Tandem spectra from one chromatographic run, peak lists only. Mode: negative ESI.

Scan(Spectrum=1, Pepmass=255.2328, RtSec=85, peakList=[(255.234, 100), (243.906, 3), (227.094, 4), (211.134, 7), (199.074, 3), (187.025, 8), (185.030, 6), (164.024, 3), (153.171, 3), (153.131, 3), (146.035, 6), (145.039, 7), (143.828, 3), (134.044, 6), (131.080, 6), (122.163, 3), (114.027, 7), (111.046, 7)])

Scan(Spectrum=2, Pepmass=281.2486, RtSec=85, peakList=[(281.248, 100), (254.292, 3), (253.811, 3), (237.992, 12), (221.029, 5), (209.048, 5), (195.047, 10), (174.020, 4), (172.225, 5), (164.059, 6), (153.079, 3), (150.043, 4), (133.087, 3), (133.014, 5), (126.904, 40), (99.079, 4), (97.989, 4), (71.073, 3)])

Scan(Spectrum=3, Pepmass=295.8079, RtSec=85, peakList=[(279.232, 14), (260.914, 11), (255.052, 12), (254.044, 100), (253.249, 20), (253.060, 11), (225.225, 12), (211.039, 12), (197.008, 9), (171.101, 9), (154.064, 24), (145.040, 11), (134.046, 26), (127.950, 10), (126.904, 81), (124.011, 12), (118.029, 21), (78.959, 21)])

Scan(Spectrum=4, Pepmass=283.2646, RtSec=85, peakList=[(283.265, 100), (258.944, 2), (233.025, 3), (232.953, 2), (212.199, 3), (208.111, 4), (208.026, 3), (202.832, 3), (199.064, 3), (195.176, 3), (193.007, 2), (189.017, 3), (186.042, 3), (164.008, 2), (126.905, 20), (97.067, 5), (78.958, 2), (73.007, 2)])

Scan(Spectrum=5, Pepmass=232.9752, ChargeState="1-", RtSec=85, peakList=[(201.118, 15), (190.109, 15), (177.015, 20), (162.020, 33), (161.039, 20), (156.984, 34), (149.034, 27), (147.085, 22), (147.009, 53), (146.024, 100), (144.813, 10), (129.020, 12), (114.936, 27), (105.016, 10), (97.068, 29), (96.970, 20), (89.979, 20), (73.995, 20)])

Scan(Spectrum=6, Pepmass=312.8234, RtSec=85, peakList=[(271.051, 8), (255.235, 4), (126.905, 100)])

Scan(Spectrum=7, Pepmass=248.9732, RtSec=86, peakList=[(248.973, 100), (240.294, 3), (239.725, 2), (209.905, 2), (204.857, 4), (179.128, 2), (165.125, 3), (163.013, 5), (160.042, 6), (152.998, 5), (130.943, 4), (129.935, 5), (126.905, 5), (120.018, 4), (93.919, 2), (82.036, 5), (80.018, 3), (77.040, 7)])

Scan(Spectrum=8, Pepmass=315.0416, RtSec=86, peakList=[(315.042, 100), (272.057, 15), (271.052, 94), (258.037, 14), (255.233, 53), (245.035, 15), (243.057, 9), (242.054, 17), (229.043, 19), (228.065, 11), (227.065, 15), (227.049, 10), (199.033, 44), (185.050, 12), (174.989, 9), (136.003, 13), (131.002, 14), (80.965, 20)])

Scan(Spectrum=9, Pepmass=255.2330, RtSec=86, peakList=[(255.232, 100), (226.088, 6), (224.085, 4), (223.908, 4), (192.787, 3), (189.935, 3), (186.025, 4), (173.075, 4), (165.027, 6), (159.961, 4), (145.067, 6), (126.903, 4), (120.009, 6), (112.002, 4), (109.064, 7), (109.040, 5), (99.926, 4), (78.957, 5)])

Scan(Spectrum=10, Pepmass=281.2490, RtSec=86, peakList=[(281.249, 100), (276.172, 4), (269.868, 4), (263.239, 5), (251.847, 5), (225.280, 4), (224.044, 7), (183.044, 5), (182.960, 7), (163.101, 10), (149.024, 6), (134.024, 6), (126.904, 65), (120.835, 5), (112.051, 4), (109.018, 6), (102.033, 5), (92.026, 6)])

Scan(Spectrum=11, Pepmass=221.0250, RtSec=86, peakList=[(198.795, 21), (177.031, 30), (175.027, 34), (166.109, 29), (163.999, 49), (162.016, 64), (161.001, 68), (154.129, 44), (137.037, 37), (136.040, 54), (136.005, 56), (131.036, 30), (126.903, 36), (126.018, 34), (119.014, 24), (118.994, 100), (110.070, 66), (82.937, 16)])

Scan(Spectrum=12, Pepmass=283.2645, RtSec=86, peakList=[(283.265, 100), (277.011, 3), (244.087, 3), (239.051, 2), (226.983, 2), (221.851, 4), (221.154, 5), (214.046, 3), (212.202, 3), (207.091, 2), (171.103, 3), (159.877, 3), (147.033, 4), (126.903, 23), (100.934, 3), (91.019, 4), (86.955, 2), (71.042, 2)])

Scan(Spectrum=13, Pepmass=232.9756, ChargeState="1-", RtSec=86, peakList=[(221.211, 21), (192.028, 37), (189.019, 39), (177.123, 20), (177.037, 38), (149.060, 29), (148.959, 23), (146.023, 100), (145.053, 32), (144.081, 35), (143.145, 27), (133.029, 42), (126.905, 41), (125.063, 31), (97.006, 25), (96.961, 21), (95.888, 21), (88.928, 26)])

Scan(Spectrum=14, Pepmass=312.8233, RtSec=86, peakList=[(271.051, 12), (255.234, 5), (227.062, 4), (126.905, 100)])

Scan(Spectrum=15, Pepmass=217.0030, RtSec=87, peakList=[(178.945, 35), (174.997, 28), (174.056, 100), (171.106, 30), (166.083, 37), (163.151, 30), (161.001, 82), (160.066, 47), (148.057, 86), (139.083, 26), (107.858, 33), (102.941, 35), (89.999, 96), (78.957, 71)])

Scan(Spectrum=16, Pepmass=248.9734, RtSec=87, peakList=[(248.973, 100), (235.784, 2), (222.063, 1), (174.000, 2), (166.048, 4), (163.017, 3), (150.036, 4), (147.907, 1), (126.905, 5), (125.899, 9), (124.017, 2), (122.902, 2), (118.028, 3), (113.025, 2), (98.109, 1), (78.009, 2), (72.972, 1), (72.875, 2)])

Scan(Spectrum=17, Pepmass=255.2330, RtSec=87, peakList=[(255.233, 100), (212.048, 2), (207.000, 6), (203.060, 4), (182.047, 5), (169.207, 10), (165.986, 2), (160.060, 4), (155.070, 4), (154.948, 3), (141.094, 5), (140.042, 3), (127.927, 3), (127.050, 2), (125.940, 4), (124.102, 4), (113.019, 4), (78.958, 6)])

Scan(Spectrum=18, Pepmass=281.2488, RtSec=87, peakList=[(281.248, 100), (276.954, 4), (262.044, 5), (253.053, 8), (252.981, 4), (243.006, 8), (225.184, 4), (212.200, 10), (197.957, 3), (171.101, 9), (167.109, 5), (161.081, 4), (153.126, 5), (148.991, 9), (141.950, 6), (126.905, 44), (108.045, 4), (92.024, 4)])

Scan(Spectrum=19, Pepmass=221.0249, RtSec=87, peakList=[(196.027, 28), (193.045, 20), (171.965, 16), (161.003, 38), (160.976, 42), (135.021, 56), (133.092, 13), (131.023, 30), (126.906, 60), (125.009, 34), (123.901, 81), (118.993, 49), (111.991, 15), (110.071, 100), (109.041, 43), (93.035, 37), (92.016, 45), (91.030, 18)])

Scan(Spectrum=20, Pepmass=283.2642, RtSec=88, peakList=[(283.265, 100), (262.297, 2), (241.180, 3), (241.060, 4), (240.104, 2), (224.209, 2), (213.077, 4), (212.198, 2), (193.875, 2), (191.006, 2), (185.072, 4), (174.914, 2), (171.992, 2), (170.025, 3), (126.905, 10), (112.934, 3), (106.030, 3), (103.056, 3)])

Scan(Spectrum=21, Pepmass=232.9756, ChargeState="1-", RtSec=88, peakList=[(220.105, 29), (216.011, 56), (200.902, 29), (200.048, 52), (187.055, 43), (186.151, 29), (166.035, 87), (146.022, 96), (144.991, 73), (137.004, 52), (135.056, 77), (122.025, 44), (118.028, 100), (114.933, 31), (113.021, 84), (109.036, 37), (96.993, 69), (86.954, 48)])

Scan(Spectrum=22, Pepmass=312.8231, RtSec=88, peakList=[(271.051, 6), (255.232, 3), (126.905, 100)])

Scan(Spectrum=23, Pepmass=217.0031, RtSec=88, peakList=[(189.773, 43), (186.880, 32), (183.214, 25), (174.991, 78), (169.828, 25), (161.006, 100), (159.061, 60), (142.990, 53), (141.819, 28), (135.011, 81), (132.980, 45), (130.086, 38), (110.024, 50), (96.957, 48), (74.980, 33)])

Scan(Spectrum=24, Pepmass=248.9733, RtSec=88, peakList=[(248.973, 100), (244.862, 1), (219.032, 3), (206.080, 3), (189.094, 3), (188.009, 3), (184.871, 2), (184.096, 1), (162.018, 5), (161.025, 2), (155.081, 2), (146.060, 4), (130.941, 8), (126.905, 6), (124.001, 4), (117.956, 1), (109.922, 2), (108.100, 2)])

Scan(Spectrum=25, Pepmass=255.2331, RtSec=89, peakList=[(255.231, 100), (237.109, 5), (237.009, 2), (231.078, 5), (230.893, 3), (198.962, 5), (184.058, 4), (159.846, 3), (159.823, 5), (158.065, 7), (154.119, 4), (136.949, 4), (125.026, 4), (118.027, 4), (108.032, 2), (99.920, 3), (95.030, 2), (81.015, 2)])

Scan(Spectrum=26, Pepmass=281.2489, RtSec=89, peakList=[(281.248, 100), (252.848, 4), (220.988, 5), (206.050, 4), (205.024, 4), (195.104, 6), (194.932, 5), (151.041, 5), (150.069, 4), (149.062, 6), (146.062, 6), (141.949, 5), (137.990, 4), (136.856, 4), (126.905, 49), (115.031, 6), (96.970, 5), (93.071, 9)])

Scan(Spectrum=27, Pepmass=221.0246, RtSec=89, peakList=[(203.010, 28), (186.898, 25), (176.008, 31), (154.067, 48), (153.059, 30), (141.019, 36), (126.905, 26), (123.902, 91), (120.011, 42), (119.023, 26), (118.993, 100), (117.012, 42), (113.024, 25), (99.004, 49), (95.062, 37), (93.033, 58), (92.015, 33), (76.980, 32)])

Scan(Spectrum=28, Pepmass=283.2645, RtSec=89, peakList=[(283.264, 100), (279.122, 2), (241.059, 2), (241.023, 2), (237.223, 3), (224.847, 2), (209.046, 3), (205.759, 2), (198.053, 3), (171.046, 3), (142.120, 2), (136.032, 2), (126.905, 16), (124.039, 2), (112.125, 2), (102.981, 3), (97.135, 3), (93.034, 5)])

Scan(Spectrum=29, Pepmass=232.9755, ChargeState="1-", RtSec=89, peakList=[(175.078, 46), (170.971, 49), (165.028, 88), (160.001, 95), (153.094, 49), (148.042, 71), (147.081, 57), (146.023, 60), (137.099, 45), (134.180, 48), (133.966, 48), (130.934, 100), (122.041, 75), (121.150, 80), (112.932, 47), (107.038, 92), (103.956, 77), (88.871, 48)])

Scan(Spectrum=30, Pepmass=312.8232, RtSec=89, peakList=[(271.051, 13), (255.235, 3), (126.905, 100)])

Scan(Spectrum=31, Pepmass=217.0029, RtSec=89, peakList=[(187.039, 61), (175.988, 24), (174.996, 66), (170.042, 25), (163.973, 25), (161.005, 100), (156.983, 59), (144.008, 51), (133.170, 55), (133.043, 68), (132.836, 26), (118.993, 97), (116.903, 24), (107.898, 32), (100.983, 71), (96.995, 58), (96.980, 31), (77.935, 22)])

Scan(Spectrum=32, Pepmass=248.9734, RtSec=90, peakList=[(248.974, 100), (241.160, 2), (231.963, 2), (213.908, 2), (209.153, 3), (197.050, 2), (193.013, 3), (184.228, 2), (176.018, 2), (173.082, 2), (170.813, 3), (159.048, 3), (148.031, 2), (130.942, 3), (126.906, 3), (104.919, 2), (99.044, 3), (97.958, 1)])

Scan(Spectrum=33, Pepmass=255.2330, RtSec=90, peakList=[(255.233, 100), (218.903, 7), (213.033, 5), (211.051, 4), (196.941, 4), (186.065, 5), (182.010, 4), (165.975, 4), (153.935, 4), (134.956, 4), (126.907, 4), (122.060, 5), (112.020, 3), (109.015, 6), (105.950, 4), (99.923, 4), (97.030, 6), (83.932, 4)])

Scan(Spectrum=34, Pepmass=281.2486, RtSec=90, peakList=[(281.249, 100), (265.184, 5), (245.308, 4), (243.307, 3), (238.053, 6), (237.215, 4), (231.955, 3), (226.008, 7), (222.068, 3), (218.164, 10), (200.092, 4), (197.952, 4), (165.128, 6), (157.085, 7), (147.085, 6), (126.905, 54), (91.032, 7), (78.958, 8)])

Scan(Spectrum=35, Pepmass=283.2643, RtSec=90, peakList=[(283.264, 100), (265.016, 1), (264.954, 1), (254.283, 2), (238.043, 4), (199.129, 2), (180.040, 3), (165.175, 1), (142.985, 2), (142.029, 2), (135.935, 2), (126.905, 37), (99.082, 4), (92.087, 2), (91.007, 2), (88.987, 2)])

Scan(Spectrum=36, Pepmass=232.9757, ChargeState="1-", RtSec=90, peakList=[(216.910, 31), (168.140, 12), (165.126, 19), (156.840, 13), (148.010, 16), (147.046, 19), (147.009, 33), (146.023, 100), (144.046, 22), (137.027, 22), (137.001, 17), (131.975, 33), (100.982, 20), (91.041, 34), (87.983, 25), (78.958, 24), (76.982, 33), (75.023, 21)])

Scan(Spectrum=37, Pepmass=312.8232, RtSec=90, peakList=[(271.051, 9), (126.905, 100)])

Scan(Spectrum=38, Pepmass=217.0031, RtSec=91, peakList=[(177.097, 50), (161.003, 100), (156.979, 47), (149.036, 27), (137.003, 28), (134.026, 39), (126.906, 22), (120.098, 15), (118.995, 35), (117.015, 19), (107.061, 35), (106.982, 28), (100.983, 14), (97.025, 15), (96.069, 15), (83.013, 34), (78.958, 19), (77.026, 18)])

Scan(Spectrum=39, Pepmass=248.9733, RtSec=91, peakList=[(248.973, 100), (235.126, 1), (233.272, 1), (231.151, 2), (180.077, 1), (174.129, 1), (167.825, 2), (162.018, 4), (161.997, 4), (159.877, 1), (148.089, 2), (147.020, 3), (129.936, 3), (126.905, 6), (112.001, 3), (105.941, 2), (79.956, 2), (79.911, 1)])

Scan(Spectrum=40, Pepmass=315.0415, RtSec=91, peakList=[(315.041, 76), (272.061, 17), (271.050, 100), (256.237, 13), (255.234, 33), (227.065, 45), (225.047, 15), (215.059, 13), (202.030, 9), (199.029, 16), (196.122, 8), (184.018, 16), (174.993, 8), (173.999, 17), (169.096, 7), (126.906, 9), (121.065, 8), (118.031, 8)])

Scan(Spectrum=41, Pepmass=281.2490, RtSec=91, peakList=[(281.249, 100), (271.763, 4), (268.845, 4), (265.250, 6), (238.050, 13), (231.773, 3), (223.176, 6), (197.062, 12), (196.955, 3), (190.085, 7), (171.026, 7), (170.014, 3), (153.041, 8), (138.019, 7), (135.010, 7), (127.070, 3), (126.904, 47), (74.942, 4)])

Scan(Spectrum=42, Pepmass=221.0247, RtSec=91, peakList=[(178.014, 33), (177.091, 24), (163.997, 29), (161.007, 100), (150.030, 21), (141.015, 32), (137.024, 46), (136.003, 28), (130.946, 24), (126.905, 81), (123.900, 33), (123.007, 27), (122.025, 33), (121.005, 22), (110.071, 34), (109.030, 22), (108.044, 36), (93.034, 52)])

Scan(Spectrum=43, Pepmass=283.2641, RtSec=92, peakList=[(283.264, 100), (280.221, 2), (265.184, 3), (248.001, 5), (243.198, 7), (241.156, 5), (241.047, 4), (238.055, 7), (199.051, 5), (195.876, 3), (188.060, 4), (185.005, 2), (182.047, 3), (181.051, 5), (168.812, 2), (156.993, 4), (126.904, 47), (119.142, 2)])

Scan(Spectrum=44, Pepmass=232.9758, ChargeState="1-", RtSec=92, peakList=[(218.855, 27), (216.923, 17), (182.962, 17), (165.040, 18), (159.043, 28), (147.006, 46), (146.023, 100), (138.014, 24), (135.032, 48), (134.865, 20), (134.046, 39), (134.021, 31), (126.905, 16), (96.969, 38), (87.983, 58), (79.055, 31), (78.961, 29), (76.968, 39)])

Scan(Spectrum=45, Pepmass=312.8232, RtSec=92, peakList=[(271.052, 10), (255.234, 3), (126.905, 100)])

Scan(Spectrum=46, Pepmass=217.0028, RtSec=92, peakList=[(214.964, 35), (201.153, 82), (192.082, 46), (191.970, 29), (188.058, 46), (172.020, 28), (170.053, 38), (161.005, 77), (160.914, 37), (156.981, 100), (133.016, 67), (132.979, 67), (131.002, 72), (118.993, 81), (117.011, 44), (110.063, 64), (90.953, 27), (72.909, 34)])

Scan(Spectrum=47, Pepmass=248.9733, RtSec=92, peakList=[(248.972, 100), (223.117, 2), (206.860, 3), (191.044, 2), (189.022, 3), (179.069, 4), (153.013, 2), (146.024, 4), (139.851, 2), (134.025, 5), (132.049, 4), (129.874, 2), (121.031, 3), (117.988, 2), (100.866, 2), (99.972, 2), (93.033, 5), (92.112, 2)])

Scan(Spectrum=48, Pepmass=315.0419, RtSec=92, peakList=[(315.042, 88), (271.051, 100), (257.035, 6), (256.236, 11), (255.234, 33), (230.920, 6), (229.039, 5), (228.066, 15), (227.062, 28), (226.055, 6), (211.031, 7), (200.034, 7), (199.030, 21), (184.019, 12), (174.991, 6), (174.001, 9), (125.037, 6), (78.959, 9)])

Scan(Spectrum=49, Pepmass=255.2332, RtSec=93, peakList=[(255.232, 100), (241.074, 5), (226.960, 2), (225.158, 4), (225.053, 4), (224.872, 6), (181.156, 3), (167.062, 5), (138.032, 3), (137.941, 5), (136.950, 3), (135.010, 6), (134.045, 8), (133.064, 4), (121.029, 4), (105.047, 9), (79.958, 6), (78.959, 4)])

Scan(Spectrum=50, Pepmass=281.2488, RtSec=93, peakList=[(281.248, 100), (256.858, 2), (255.038, 5), (239.970, 2), (238.054, 9), (211.801, 2), (195.193, 2), (195.103, 4), (177.090, 6), (174.076, 5), (154.994, 4), (149.023, 4), (145.849, 3), (126.906, 59), (102.104, 3), (100.871, 2), (78.033, 5), (77.910, 2)])

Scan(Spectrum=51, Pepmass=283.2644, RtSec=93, peakList=[(283.264, 100), (267.741, 2), (261.318, 2), (253.814, 6), (228.035, 3), (218.033, 2), (215.028, 4), (211.207, 3), (199.038, 4), (197.027, 3), (188.074, 2), (180.035, 4), (158.028, 4), (152.070, 3), (139.024, 7), (138.058, 5), (126.904, 36), (122.029, 3)])

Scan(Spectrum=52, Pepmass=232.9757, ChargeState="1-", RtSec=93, peakList=[(198.920, 19), (193.061, 17), (175.962, 21), (163.019, 17), (155.035, 38), (154.948, 20), (150.033, 29), (147.029, 35), (146.024, 100), (144.993, 10), (135.914, 9), (134.047, 29), (126.890, 10), (119.012, 23), (106.981, 19), (98.023, 13), (93.040, 13), (87.984, 21)])

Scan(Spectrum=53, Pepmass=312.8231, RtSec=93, peakList=[(271.052, 14), (227.062, 6), (126.905, 100)])

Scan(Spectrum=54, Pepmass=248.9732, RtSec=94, peakList=[(248.974, 100), (221.073, 5), (206.009, 3), (205.022, 4), (204.859, 4), (167.062, 3), (157.068, 2), (136.003, 4), (127.043, 12), (126.903, 5), (125.899, 4), (123.902, 5), (122.036, 4), (110.024, 3), (107.038, 5), (93.037, 2), (80.100, 2), (72.060, 3)])

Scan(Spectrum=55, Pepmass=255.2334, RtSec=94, peakList=[(255.232, 100), (237.975, 2), (226.802, 3), (215.037, 4), (198.107, 2), (195.144, 3), (181.137, 2), (179.141, 5), (171.055, 3), (167.168, 2), (151.160, 2), (143.020, 2), (123.007, 6), (122.040, 5), (118.029, 3), (112.988, 2), (98.025, 4), (80.881, 2)])

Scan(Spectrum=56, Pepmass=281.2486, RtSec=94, peakList=[(281.248, 100), (263.244, 7), (253.808, 7), (238.053, 4), (237.992, 4), (193.973, 5), (189.126, 4), (179.048, 4), (167.950, 6), (167.062, 3), (150.864, 4), (131.071, 4), (126.905, 38), (117.034, 5), (106.039, 7), (94.017, 12), (89.023, 5), (78.960, 4)])

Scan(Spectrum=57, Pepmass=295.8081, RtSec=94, peakList=[(255.044, 6), (254.102, 8), (254.045, 100), (253.253, 11), (215.046, 8), (203.055, 7), (190.009, 11), (182.947, 7), (161.015, 10), (158.185, 5), (141.127, 12), (134.096, 7), (127.114, 9), (126.905, 66), (121.922, 10), (118.029, 39), (78.956, 6), (74.005, 5)])

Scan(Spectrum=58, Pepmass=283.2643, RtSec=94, peakList=[(283.266, 100), (266.887, 3), (264.182, 4), (254.156, 3), (217.909, 2), (205.128, 4), (177.085, 4), (177.056, 2), (170.049, 4), (163.000, 2), (162.096, 3), (154.851, 2), (144.989, 2), (144.042, 2), (126.905, 29), (116.930, 3), (91.052, 2), (81.994, 2)])

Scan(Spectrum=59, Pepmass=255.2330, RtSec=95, peakList=[(255.233, 100), (218.902, 5), (218.860, 8), (192.092, 3), (186.959, 2), (186.000, 3), (185.038, 6), (170.033, 5), (166.089, 6), (165.894, 3), (139.078, 7), (136.017, 7), (135.004, 5), (123.031, 3), (118.031, 5), (78.957, 5), (72.957, 2), (71.013, 4)])

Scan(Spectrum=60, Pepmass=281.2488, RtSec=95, peakList=[(281.249, 100), (250.039, 3), (239.130, 5), (225.944, 6), (223.206, 3), (213.052, 4), (202.972, 4), (193.986, 5), (176.140, 8), (165.946, 3), (163.112, 5), (152.082, 6), (140.079, 2), (135.032, 10), (126.904, 41), (112.012, 5), (98.076, 2), (78.958, 5)])

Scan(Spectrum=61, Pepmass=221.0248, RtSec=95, peakList=[(205.124, 64), (194.837, 14), (178.037, 22), (163.051, 29), (162.005, 19), (161.002, 74), (153.031, 16), (151.044, 11), (136.051, 15), (126.904, 74), (118.992, 100), (117.015, 22), (112.053, 24), (110.071, 36), (109.041, 26), (86.933, 11), (85.947, 10), (78.959, 24)])

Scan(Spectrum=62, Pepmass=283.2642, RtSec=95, peakList=[(283.265, 100), (243.079, 4), (238.052, 4), (221.196, 3), (220.998, 2), (213.205, 3), (204.186, 2), (198.030, 2), (182.101, 2), (180.104, 3), (139.110, 2), (126.904, 27), (122.039, 5), (121.041, 2), (120.008, 4), (115.041, 2), (93.035, 6), (72.936, 5)])

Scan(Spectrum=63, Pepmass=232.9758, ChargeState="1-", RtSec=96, peakList=[(188.990, 18), (188.072, 16), (177.090, 29), (177.007, 16), (163.076, 29), (163.040, 19), (152.081, 17), (151.154, 13), (151.076, 100), (149.060, 31), (147.146, 18), (146.025, 79), (136.053, 63), (134.037, 17), (115.006, 17), (96.971, 17), (95.051, 20), (93.035, 15)])

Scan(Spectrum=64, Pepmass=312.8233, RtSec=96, peakList=[(271.052, 22), (255.234, 5), (227.062, 6), (199.030, 4), (126.905, 100)])

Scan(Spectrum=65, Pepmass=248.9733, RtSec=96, peakList=[(248.974, 100), (231.786, 2), (199.115, 4), (178.149, 4), (177.027, 3), (166.100, 4), (164.166, 2), (162.021, 5), (156.854, 2), (137.151, 2), (135.042, 5), (128.914, 4), (124.016, 6), (119.029, 2), (115.038, 2), (95.052, 5), (83.930, 2), (75.959, 4)])

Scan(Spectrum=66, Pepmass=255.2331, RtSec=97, peakList=[(255.232, 100), (225.991, 5), (216.815, 4), (211.211, 5), (202.844, 4), (171.066, 3), (158.059, 8), (156.059, 12), (154.016, 8), (139.083, 7), (137.864, 3), (129.035, 7), (122.865, 4), (117.010, 3), (115.004, 9), (110.050, 3), (108.021, 20), (101.098, 4)])

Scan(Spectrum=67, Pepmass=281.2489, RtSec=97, peakList=[(281.249, 100), (265.070, 4), (240.104, 4), (239.053, 5), (238.049, 14), (237.189, 6), (228.832, 4), (223.204, 13), (221.044, 6), (195.105, 5), (191.061, 5), (136.002, 7), (135.043, 4), (135.032, 10), (126.905, 33), (96.958, 4), (93.034, 6), (81.032, 5)])

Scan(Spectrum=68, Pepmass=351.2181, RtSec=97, peakList=[(351.220, 23), (309.317, 100), (271.209, 58), (238.053, 24), (231.188, 24), (219.177, 34), (209.117, 24), (207.105, 27), (199.096, 24), (177.129, 41), (165.129, 30), (161.094, 29), (150.023, 29), (139.115, 38), (112.050, 39), (106.043, 44), (97.067, 24), (96.960, 25)])

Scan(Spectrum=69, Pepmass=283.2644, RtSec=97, peakList=[(283.263, 100), (268.055, 6), (227.169, 4), (225.066, 5), (221.111, 4), (212.852, 4), (212.196, 4), (179.146, 6), (176.109, 10), (139.115, 6), (135.044, 6), (133.167, 4), (129.056, 4), (127.112, 4), (126.905, 39), (115.031, 5), (97.066, 10), (96.999, 10)])

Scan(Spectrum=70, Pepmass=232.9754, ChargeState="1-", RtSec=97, peakList=[(193.117, 20), (192.112, 17), (178.094, 13), (177.092, 27), (174.018, 16), (151.076, 64), (147.042, 13), (146.024, 70), (136.053, 100), (131.973, 31), (122.032, 12), (121.063, 11), (121.029, 23), (115.003, 12), (111.008, 20), (107.029, 24), (95.012, 16), (80.963, 12)])

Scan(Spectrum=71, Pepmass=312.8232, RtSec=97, peakList=[(271.052, 18), (227.062, 5), (199.031, 4), (126.905, 100)])

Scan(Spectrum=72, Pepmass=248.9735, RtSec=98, peakList=[(248.974, 100), (224.239, 2), (221.022, 2), (205.161, 5), (205.122, 5), (204.857, 4), (195.047, 3), (162.020, 4), (151.021, 3), (135.045, 5), (132.045, 3), (125.024, 2), (120.900, 1), (120.045, 6), (117.084, 2), (114.864, 2), (109.031, 2), (80.025, 3)])

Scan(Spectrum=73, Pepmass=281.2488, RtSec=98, peakList=[(281.248, 100), (241.125, 7), (238.048, 14), (223.210, 7), (221.150, 6), (209.884, 3), (209.053, 4), (200.074, 2), (188.018, 4), (181.023, 2), (166.836, 2), (129.036, 6), (126.905, 41), (119.050, 4), (117.072, 8), (117.021, 7), (111.045, 6), (96.959, 7)])

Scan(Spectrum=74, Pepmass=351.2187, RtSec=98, peakList=[(309.314, 100), (306.990, 22), (275.204, 20), (271.211, 25), (266.117, 24), (255.210, 22), (233.188, 22), (196.986, 24), (194.940, 19), (193.162, 21), (191.143, 23), (189.091, 25), (181.153, 21), (179.111, 27), (173.072, 24), (151.113, 20), (140.110, 32), (112.051, 57)])

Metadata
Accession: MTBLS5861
